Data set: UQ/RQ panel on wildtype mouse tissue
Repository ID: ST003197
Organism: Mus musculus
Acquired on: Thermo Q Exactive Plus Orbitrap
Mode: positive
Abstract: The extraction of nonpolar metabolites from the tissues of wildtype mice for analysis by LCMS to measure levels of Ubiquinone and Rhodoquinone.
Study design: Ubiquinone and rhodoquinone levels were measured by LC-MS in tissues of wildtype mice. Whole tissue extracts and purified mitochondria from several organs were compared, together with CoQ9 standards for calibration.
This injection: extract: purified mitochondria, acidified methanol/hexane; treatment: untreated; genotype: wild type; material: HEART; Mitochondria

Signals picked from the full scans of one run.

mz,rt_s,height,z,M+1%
777.579,567,1.6e4,-,-
601.468,567,1.9e4,-,-
660.493,568,2.6e4,-,-
686.419,568,3.3e4,-,-
906.853,568,2.0e4,-,-
907.676,568,1.6e4,-,-
639.617,568,1.5e4,-,-
656.526,568,1.8e4,-,-
689.529,568,1.8e4,-,-
726.452,568,1.6e4,-,-
659.506,569,1.6e4,-,-
907.656,569,1.5e4,-,-
776.583,569,1.7e4,-,-
790.585,569,1.5e4,-,-
700.554,569,1.9e4,-,-
909.694,570,2.0e4,-,-
727.463,570,1.7e4,-,-
871.718,570,1.7e4,-,-
690.524,570,1.5e4,2,79
793.596,570,1.9e4,-,-
677.485,570,1.8e4,-,-
867.692,570,1.7e4,-,-
726.462,570,1.5e4,-,-
777.587,570,1.5e4,-,-
922.735,570,2.2e4,-,-
863.617,570,2.0e4,-,-
923.764,570,2.0e4,-,-
643.370,570,1.7e4,-,-
633.647,570,1.6e4,-,-
870.709,570,1.5e4,-,-
879.617,570,2.1e4,-,-
610.615,570,5.4e4,-,-
731.495,570,2.1e4,-,-
601.464,570,1.7e4,-,-
881.618,570,1.6e4,-,-
793.595,571,2.1e4,1,53
645.503,571,1.9e4,-,-
819.593,571,1.5e4,-,-
659.509,571,1.5e4,-,-
649.439,571,1.8e4,-,-
854.580,571,1.6e4,-,-
775.578,571,1.5e4,-,-
804.604,571,1.5e4,-,-
906.860,571,1.6e4,-,-
774.590,571,1.6e4,-,-
686.414,571,3.3e4,-,-
605.530,571,1.9e4,-,-
907.663,571,1.7e4,-,-
638.616,572,2.8e4,-,-
806.573,572,2.0e4,-,-
746.565,572,1.5e4,-,-
686.533,572,2.3e4,-,-
751.536,572,1.9e4,-,-
701.398,572,1.8e4,-,-
923.769,573,1.6e4,-,-
700.560,573,1.6e4,-,-
610.614,573,5.5e4,-,-
686.543,573,2.4e4,-,-
879.603,573,2.3e4,-,-
601.471,573,2.0e4,-,-
792.572,573,2.0e4,-,-
806.564,573,1.9e4,-,-
649.443,573,1.8e4,1,43
880.624,573,1.6e4,1,63
686.419,573,3.0e4,-,-
661.504,573,2.1e4,-,-
935.885,574,1.6e4,-,-
923.755,574,1.6e4,-,-
730.561,574,2.2e4,-,-
837.585,574,1.6e4,-,-
610.630,574,5.4e4,-,-
682.492,574,1.7e4,-,-
867.696,575,1.5e4,-,-
777.593,575,1.6e4,-,-
614.485,575,3.0e4,-,-
879.614,575,2.2e4,-,-
690.529,575,1.7e4,-,-
726.459,575,1.5e4,-,-
673.528,575,1.7e4,-,-
898.753,575,1.6e4,-,-
689.527,575,1.8e4,-,-
880.623,575,1.6e4,1,63
638.618,575,2.8e4,-,-
791.550,576,1.5e4,-,-
610.616,576,5.6e4,-,-
730.424,576,3.2e4,-,-
748.550,576,2.3e4,-,-
788.614,576,2.2e4,-,-
614.490,576,2.2e4,-,-
793.597,576,2.1e4,-,-
649.443,576,1.9e4,-,-
920.700,576,1.9e4,-,-
863.622,576,1.9e4,1,75
811.560,576,1.7e4,-,-
832.638,576,1.6e4,-,-
780.561,576,1.6e4,-,-
757.459,576,1.5e4,-,-
686.418,576,3.3e4,-,-
879.609,576,2.6e4,-,-
858.665,576,1.7e4,1,54
